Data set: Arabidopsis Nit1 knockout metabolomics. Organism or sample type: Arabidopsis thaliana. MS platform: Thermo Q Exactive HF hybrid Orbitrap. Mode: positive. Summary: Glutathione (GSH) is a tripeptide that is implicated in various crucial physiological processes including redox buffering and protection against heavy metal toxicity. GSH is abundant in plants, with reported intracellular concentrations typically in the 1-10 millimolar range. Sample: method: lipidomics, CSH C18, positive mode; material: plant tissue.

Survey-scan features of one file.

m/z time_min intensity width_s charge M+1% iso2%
592.4583 3.62 2.5e6 3 1 35 9
784.5137 3.62 2.3e6 2 1 49 -
413.2667 3.62 2.0e6 5 1 26 6
595.4731 3.62 1.4e6 2 1 38 -
789.4695 3.62 1.1e6 2 - - -
1171.8373 3.62 1.1e6 2 1 88 30
567.4205 3.62 7.2e5 3 - - -
774.5658 3.63 3.9e6 2 1 49 11
842.5553 3.63 3.4e6 3 1 51 15
324.2173 3.63 3.1e6 16 1 21 -
463.3789 3.63 1.3e6 2 - - -
694.5032 3.63 1.2e6 2 1 38 -
845.5039 3.63 1.1e6 3 1 59 21
864.5374 3.63 7.1e5 2 1 45 -
214.0743 3.63 6.1e5 10 - - -
840.5458 3.63 6.0e5 3 1 58 -
437.3461 3.63 5.5e5 6 1 22 -
187.0578 3.63 5.0e5 34 - - -
806.5080 3.63 4.2e6 2 1 42 17
351.2688 3.63 4.2e6 2 1 29 4
708.4613 3.63 1.8e6 2 1 39 15
811.4642 3.63 9.6e5 2 1 41 -
856.6077 3.63 6.7e5 3 1 68 -
900.5948 3.63 5.5e5 4 1 60 -
762.5165 3.64 3.9e6 3 - - -
826.5972 3.64 2.5e6 4 1 49 15
430.8046 3.64 1.3e6 4 2 56 -
533.3846 3.64 1.3e6 2 1 30 -
422.8072 3.64 9.1e5 4 2 42 -
617.4427 3.64 8.3e5 2 1 35 -
732.4823 3.64 6.6e5 2 - - -
657.4349 3.64 6.1e5 2 1 45 -
141.0006 3.65 3.7e6 25 - - -
214.0778 3.65 1.3e6 25 - - -
214.0803 3.65 1.2e6 12 - - -
545.4573 3.67 2.2e6 2 1 39 -
763.5198 3.67 1.9e6 3 - - -
822.5144 3.67 1.7e6 2 1 48 -
827.4697 3.67 1.3e6 2 1 35 -
805.4870 3.67 9.6e5 2 - - -
680.5105 3.67 6.8e5 3 1 41 -
955.5927 3.67 5.8e5 5 1 64 -
772.5498 3.67 5.2e6 2 1 46 -
675.6776 3.67 3.0e6 2 1 52 15
832.5263 3.67 2.6e6 2 1 52 23
950.6368 3.67 2.3e6 2 1 58 18
776.5240 3.67 2.0e6 2 1 63 -
810.5263 3.67 1.5e6 2 1 47 22
770.5339 3.67 1.3e6 2 1 41 -
688.4925 3.67 1.1e6 2 1 43 -
479.3739 3.67 1.1e6 2 1 40 -
794.5329 3.67 1.0e6 2 1 50 -
383.4001 3.67 8.2e5 2 1 24 -
837.4806 3.67 5.7e5 3 1 47 -
822.5609 3.67 5.4e5 3 - - -
360.3242 3.68 4.0e6 2 1 26 -
571.4369 3.68 1.5e6 3 1 36 -
571.4730 3.68 8.8e5 3 1 40 -
476.3296 3.68 7.6e5 2 - - -
382.3799 3.68 6.0e5 2 - - -
410.7785 3.69 1.6e6 3 2 50 -
771.4461 3.69 6.3e5 3 - - -
432.3841 3.69 5.7e5 2 1 30 -
791.5287 3.70 4.8e6 2 1 50 14
774.5650 3.70 4.4e6 2 1 45 17
820.5501 3.70 2.5e6 3 1 55 -
957.5557 3.70 2.5e6 2 1 58 16
589.4837 3.70 1.9e6 2 1 37 -
890.5897 3.70 1.3e6 3 1 48 14
952.6005 3.70 1.2e6 2 1 64 -
796.5476 3.70 1.0e6 2 1 44 -
800.5444 3.70 9.8e5 3 1 45 -
714.5084 3.70 9.6e5 4 1 44 -
848.5303 3.70 8.5e5 3 1 56 -
845.5038 3.70 8.4e5 2 1 35 -
413.3783 3.70 7.7e5 2 1 23 -
787.5773 3.70 6.3e5 2 - - -
801.4593 3.70 5.9e5 5 1 45 -
761.4976 3.70 5.2e6 3 1 45 -
425.8020 3.70 3.0e6 4 2 68 -
395.3677 3.70 2.3e6 3 1 29 -
783.4798 3.70 2.1e6 2 1 40 12
778.5232 3.70 1.9e6 2 1 41 -
805.4604 3.70 5.8e5 2 - - -
435.3474 3.71 1.6e6 2 - - -
786.5055 3.71 7.2e5 3 1 79 -
793.4882 3.71 5.0e5 2 1 56 -
879.7215 3.72 2.3e6 2 1 66 -
451.3553 3.72 1.4e6 2 1 28 -
492.3822 3.72 5.4e5 2 - - -
702.2146 3.73 3.0e6 2 1 67 45
758.4977 3.73 8.1e5 5 1 50 -
863.4963 3.73 4.4e6 2 1 54 17
945.5560 3.73 4.2e6 2 1 53 17
401.7836 3.73 2.2e6 4 2 49 -
409.7811 3.73 2.1e6 4 2 55 -
130.0653 3.73 2.0e6 2 - - -
814.5592 3.73 1.3e6 2 1 38 -
492.4051 3.73 1.3e6 2 1 37 -
798.5654 3.73 1.2e6 6 1 51 -
505.4009 3.73 1.1e6 2 1 39 -
475.3789 3.73 9.5e5 2 - - -
810.5626 3.73 9.3e5 5 1 39 -
187.0619 3.73 8.5e5 34 - - -
885.4783 3.73 8.3e5 2 1 43 -
1116.6694 3.73 7.9e5 3 1 46 -
782.5354 3.73 7.6e5 5 1 35 -
599.4676 3.73 7.1e5 2 - - -
474.4311 3.73 6.8e5 2 - - -
206.0896 3.73 6.7e5 58 - - -
746.4990 3.73 5.9e5 2 1 29 -
824.5804 3.73 5.4e5 4 1 57 -
236.1679 3.74 2.1e6 55 - - -
730.5029 3.74 1.5e6 3 1 53 -
776.5234 3.74 1.3e6 5 1 48 -
806.5348 3.74 1.1e6 3 1 58 -
726.5079 3.74 1.1e6 4 1 47 -
812.5814 3.74 7.9e5 2 1 46 -
845.5795 3.74 5.2e5 2 1 72 -
550.4171 3.75 6.7e5 2 - - -
188.0551 3.75 5.8e5 24 - - -
857.5189 3.75 3.1e6 3 - - -
533.4145 3.75 6.1e5 4 - - -
567.4208 3.76 1.1e6 4 - - -
409.3293 3.77 2.6e6 2 1 25 -
772.5499 3.77 2.5e6 3 1 46 -
389.1348 3.77 1.9e6 3 1 20 -
404.3740 3.77 1.8e6 3 1 27 -
879.5012 3.77 1.7e6 3 1 58 17
387.3474 3.77 1.3e6 3 1 22 -
613.4272 3.77 9.9e5 4 1 47 -
816.5385 3.77 9.8e5 5 1 51 -
519.4053 3.77 8.7e5 2 1 33 -
667.4327 3.77 8.3e5 3 1 44 -
205.0862 3.78 5.0e6 58 - - -
808.5502 3.78 4.7e6 3 1 50 -
767.4710 3.78 4.3e6 2 1 50 -
337.2741 3.78 2.4e6 2 1 26 -
404.7785 3.78 2.3e6 3 2 44 -
306.2794 3.78 2.0e6 2 1 16 -
860.6020 3.78 2.0e6 2 1 60 16
784.5128 3.78 1.0e6 2 1 52 -
366.2644 3.78 9.4e5 17 1 23 -
156.1134 3.78 9.2e5 24 - - -
757.5521 3.78 7.1e5 2 1 41 -
595.4733 3.78 6.4e5 3 1 46 -
722.5131 3.78 5.7e5 2 1 46 -
789.4687 3.78 5.2e5 2 1 30 -
383.3677 3.78 5.5e6 3 1 29 4
580.4582 3.78 4.7e6 3 1 37 9
585.4124 3.78 3.2e6 3 1 40 9
820.5241 3.78 1.6e6 3 1 43 24
1147.8373 3.78 9.2e5 3 1 72 -
559.4368 3.79 2.7e6 2 1 35 7
545.4568 3.79 5.5e5 3 1 39 -
307.2273 3.79 5.4e5 2 - - -
766.5485 3.80 1.2e6 2 1 49 -
506.4213 3.80 1.0e6 6 - - -
759.4456 3.80 9.0e5 2 1 49 -
836.5297 3.80 8.3e5 2 1 41 -
957.5568 3.80 6.6e5 4 1 50 -
559.4724 3.80 6.6e5 3 1 34 -
159.0112 3.80 5.5e5 26 - - -
796.5502 3.80 5.2e5 3 1 57 -
770.5340 3.80 7.3e5 3 1 64 -
301.1412 3.82 2.0e6 5 1 21 -
782.4980 3.82 1.6e6 3 1 49 -
715.4318 3.82 9.9e5 3 1 38 -
413.2667 3.82 9.7e5 5 1 29 -
774.5054 3.83 4.8e6 2 1 46 -
710.4769 3.83 4.3e6 5 1 44 11
441.2980 3.83 2.2e6 3 1 35 -
464.3739 3.83 2.0e6 5 1 37 6
163.1331 3.83 1.7e6 49 1 11 -
597.4133 3.83 1.6e6 2 1 33 -
800.5810 3.83 7.2e5 4 1 50 -
804.5394 3.83 7.2e5 3 1 43 -
592.4578 3.83 1.7e6 3 1 40 -
395.3676 3.83 1.2e6 2 1 29 -
884.5564 3.83 8.7e5 2 - - -
188.1274 3.83 8.2e5 3 - - -
242.1210 3.83 5.5e5 34 - - -
232.1198 3.84 1.3e6 36 - - -
816.5768 3.84 6.3e5 2 1 67 -
949.5298 3.84 5.3e5 2 - - -
494.3843 3.85 5.3e5 3 - - -
826.5963 3.86 2.0e6 2 - - -
413.8014 3.86 8.3e5 2 2 52 -
693.4489 3.86 8.5e5 3 - - -
798.5658 3.86 7.4e5 2 - - -
791.5407 3.87 3.7e6 3 - - -
729.4929 3.88 4.3e6 3 1 50 -
337.2743 3.88 2.8e6 4 - - -
758.7354 3.88 2.3e6 3 - - -
834.6118 3.88 1.9e6 4 1 60 -
489.3572 3.88 1.4e6 2 - - -
146.6144 3.88 1.3e6 3 - - -
146.3600 3.88 3.8e6 3 - - -
333.2424 3.88 3.1e6 3 - - -
146.3637 3.88 3.1e6 3 - - -
765.4280 3.88 2.3e6 2 - - -
475.3422 3.88 2.0e6 2 - - -
128.0620 3.88 1.9e6 3 - - -
131.0856 3.88 7.9e5 3 - - -
233.1901 3.89 2.7e6 3 - - -
764.1468 3.89 2.7e6 3 - - -
304.2087 3.89 2.7e6 3 - - -
602.4779 3.89 2.6e6 3 - - -
515.3737 3.89 2.2e6 3 - - -
309.2426 3.89 1.9e6 3 - - -
146.6109 3.89 1.8e6 3 - - -
469.2801 3.89 1.4e6 3 - - -
305.2112 3.90 1.9e6 3 - - -
461.3263 3.90 7.5e5 3 - - -
184.0735 3.91 2.5e6 3 - - -
194.8876 3.92 5.4e6 3 - - -
195.1327 3.92 2.0e6 3 - - -
215.0878 3.93 6.6e5 3 - - -
595.4745 3.94 5.3e6 6 1 43 -
238.9079 3.94 3.5e6 3 - - -
775.5372 3.94 2.1e6 3 1 66 -
153.3680 3.94 1.2e6 2 - - -
757.5270 3.94 1.1e6 3 - - -
826.5962 3.95 4.3e6 4 1 43 18
710.4767 3.95 2.5e6 5 1 49 -
664.4927 3.96 6.9e5 2 - - -
413.8017 3.96 1.6e6 3 2 41 -
982.6468 3.96 1.3e6 2 1 65 -
822.5659 3.97 2.4e6 4 - - -
411.7859 3.97 1.5e6 2 - - -
568.4275 3.97 9.0e5 2 - - -
208.6314 3.98 1.7e6 2 - - -
591.4986 3.98 1.4e6 2 - - -
808.5496 3.98 1.2e6 3 - - -
208.6375 3.98 1.2e6 3 - - -
792.5265 3.98 1.0e6 2 - - -
208.8821 3.98 7.7e5 2 - - -
774.5634 3.98 6.6e5 8 - - -
852.6099 3.98 5.9e5 5 - - -
752.5317 3.98 5.4e6 2 1 39 18
789.5485 3.98 3.3e6 4 - - -
766.4732 3.98 1.5e6 6 - - -
830.5922 3.98 9.6e5 4 1 53 -
190.1247 3.99 4.6e6 3 2 12 -
142.8654 3.99 3.6e6 3 - - -
190.1303 3.99 3.2e6 3 - - -
142.8690 3.99 2.3e6 3 - - -
190.3755 3.99 2.1e6 3 - - -
415.2249 3.99 1.6e6 4 - - -
190.3810 3.99 1.4e6 3 - - -
143.1162 3.99 1.4e6 3 - - -
311.2586 3.99 1.3e6 3 - - -
445.3682 3.99 1.2e6 2 - - -
185.8683 3.99 1.1e6 3 - - -
143.1198 3.99 1.0e6 4 - - -
185.8734 3.99 8.4e5 2 - - -
447.2512 3.99 7.5e5 2 - - -
858.6225 3.99 7.5e5 2 - - -
725.4769 3.99 6.1e5 3 - - -
608.5256 4.00 7.2e5 3 - - -
465.2615 4.00 1.1e6 3 - - -
765.4723 4.01 3.3e6 5 - - -
787.5234 4.01 1.7e6 4 - - -
847.5932 4.01 6.9e5 3 - - -
864.5605 4.01 5.3e5 3 - - -
341.3054 4.02 1.7e6 4 - - -
714.5156 4.02 1.1e6 2 1 60 -
212.6323 4.02 8.4e5 2 - - -
143.3692 4.02 7.2e5 2 - - -
143.3727 4.02 6.1e5 2 - - -
434.3349 4.02 5.8e5 4 - - -
212.6385 4.02 5.3e5 2 - - -
212.8835 4.02 5.1e5 2 - - -
366.3734 4.02 4.4e6 2 1 27 -
764.0176 4.02 2.5e6 2 1 48 -
537.4149 4.02 1.2e6 4 1 48 -
429.3730 4.02 1.1e6 2 - - -
184.1196 4.03 1.2e6 2 - - -
433.3317 4.03 9.3e5 6 - - -
184.1248 4.03 7.7e5 2 - - -
338.3420 4.03 6.1e5 8 - - -
359.3161 4.03 6.1e5 13 - - -
611.4684 4.03 6.0e5 2 - - -
919.5577 4.03 5.1e5 2 - - -
392.7784 4.04 4.7e6 3 2 48 -
772.5492 4.04 3.7e6 2 1 43 -
942.6159 4.04 3.4e6 3 1 48 21
750.5072 4.04 2.2e6 2 1 32 -
806.5369 4.04 8.1e5 3 1 52 -
816.5396 4.04 7.2e5 2 1 39 -
854.6274 4.04 5.1e5 4 - - -
200.0740 4.04 7.0e5 13 - - -
876.5610 4.05 3.5e6 3 1 48 18
599.5043 4.05 3.0e6 3 1 42 11
855.5005 4.05 1.6e6 4 1 58 -
859.5347 4.05 1.2e6 3 - - -
947.5724 4.05 9.7e5 2 1 60 26
802.5961 4.05 8.6e5 2 1 52 -
156.1133 4.05 7.2e5 4 - - -
824.5402 4.05 5.9e5 4 1 60 -
907.5224 4.05 5.0e5 3 - - -
904.6005 4.06 5.3e6 3 1 52 17
236.1679 4.06 1.7e6 15 - - -
182.1276 4.06 5.3e5 2 - - -
599.4682 4.06 1.5e6 3 1 41 19
214.1007 4.06 8.1e5 4 - - -
410.7785 4.07 9.2e5 3 2 71 -
160.0759 4.08 3.4e6 2 1 13 -
820.5499 4.08 3.0e6 3 1 56 -
959.5716 4.08 2.4e6 5 1 56 20
806.5830 4.08 8.9e5 3 1 38 -
622.4449 4.08 7.6e5 2 1 27 -
478.3899 4.08 6.2e5 6 - - -
535.4113 4.08 6.2e5 2 1 38 -
939.5497 4.08 4.8e6 3 1 74 44
780.4812 4.08 1.5e6 3 1 47 14
816.5759 4.08 5.6e5 3 1 53 -
381.3156 4.08 5.4e5 2 - - -
752.5324 4.09 1.0e6 3 1 46 -
726.5081 4.09 5.8e5 3 1 50 -
561.4523 4.10 2.4e6 3 1 46 -
768.5644 4.10 2.1e6 3 1 51 13
214.0803 4.10 1.2e6 7 - - -
722.5345 4.10 1.2e6 3 1 48 -
757.4878 4.10 7.7e5 3 - - -
761.4625 4.10 6.6e5 3 1 38 -
427.3941 4.10 5.9e5 2 1 35 -
800.5808 4.10 5.6e5 3 1 44 -
311.2584 4.10 5.5e5 2 - - -
832.5708 4.10 5.2e5 2 1 48 -
366.2643 4.11 8.0e5 11 - - -
561.4883 4.11 6.6e5 3 1 36 -
403.7707 4.11 3.3e6 3 2 47 -
806.5333 4.11 2.5e6 3 1 48 -
301.1412 4.12 1.4e6 6 1 19 -
717.4479 4.12 1.4e6 4 1 40 10
205.0862 4.13 5.1e6 16 1 14 -
280.1628 4.13 5.1e6 16 1 11 -
776.5208 4.13 3.7e6 3 1 40 -
141.0006 4.13 3.5e6 18 1 9 6
324.2173 4.13 2.7e6 9 1 19 -
792.5576 4.13 1.9e6 4 - - -
795.5034 4.13 1.8e6 2 1 38 17
750.5056 4.13 1.6e6 2 1 42 -
724.4916 4.13 1.3e6 3 1 58 -
214.0778 4.13 1.2e6 15 - - -
214.1021 4.13 1.1e6 6 - - -
216.0949 4.13 8.9e5 11 - - -
436.3426 4.13 8.0e5 8 - - -
159.0305 4.13 8.0e5 9 - - -
236.0742 4.13 7.9e5 11 - - -
156.1133 4.13 7.8e5 8 - - -
973.5874 4.14 6.5e5 2 1 51 -
187.0578 4.14 5.4e5 9 1 19 -
802.5955 4.14 5.2e5 2 - - -
776.2329 4.14 2.1e6 3 1 70 58
968.6320 4.14 5.5e5 3 1 82 -
182.1275 4.14 5.2e5 3 - - -
521.4570 4.15 8.5e5 3 1 35 -
418.3897 4.15 6.3e5 2 - - -
893.5893 4.15 5.2e5 3 1 37 -
909.5552 4.16 2.4e6 3 1 41 15
219.0478 4.16 6.0e5 11 - - -
423.3624 4.16 5.7e5 3 - - -
188.6313 4.17 2.4e6 3 2 13 -
698.4763 4.17 1.8e6 2 1 44 -
812.5803 4.17 1.7e6 3 1 52 -
188.6368 4.17 1.5e6 3 2 14 -
131.1626 4.17 1.1e6 9 - - -
188.8821 4.17 1.1e6 2 - - -
300.1450 4.17 1.0e6 11 - - -
190.6286 4.17 9.0e5 2 - - -
670.4697 4.17 8.8e5 2 1 46 -
447.3472 4.17 8.6e5 4 1 33 -
806.5556 4.17 8.1e5 2 - - -
143.3694 4.17 7.0e5 2 - - -
485.3635 4.17 6.8e5 2 - - -
188.8875 4.17 6.6e5 3 - - -
716.5243 4.17 6.1e5 3 1 67 -
563.4672 4.17 5.8e5 3 - - -
313.2739 4.17 5.7e5 2 - - -
184.0736 4.17 5.7e5 3 - - -
159.0112 4.17 5.6e5 13 - - -
190.6341 4.17 5.3e5 2 - - -
832.6093 4.17 5.1e5 2 - - -
686.4763 4.17 2.8e6 2 1 43 16
695.4651 4.17 1.1e6 8 - - -
232.1198 4.17 1.0e6 18 - - -
597.4887 4.17 7.6e5 9 - - -
242.1210 4.17 5.4e5 10 - - -
545.4727 4.18 7.2e5 2 - - -
350.2547 4.18 6.9e5 13 - - -
772.5456 4.18 6.6e5 2 - - -
554.4945 4.18 5.4e5 4 - - -
810.5387 4.19 2.6e6 3 1 40 16
163.1330 4.19 1.7e6 18 - - -
435.3603 4.19 6.2e5 2 - - -
793.5596 4.19 3.6e6 3 - - -
599.5046 4.19 9.7e5 2 1 43 -
788.5455 4.20 1.0e6 2 - - -
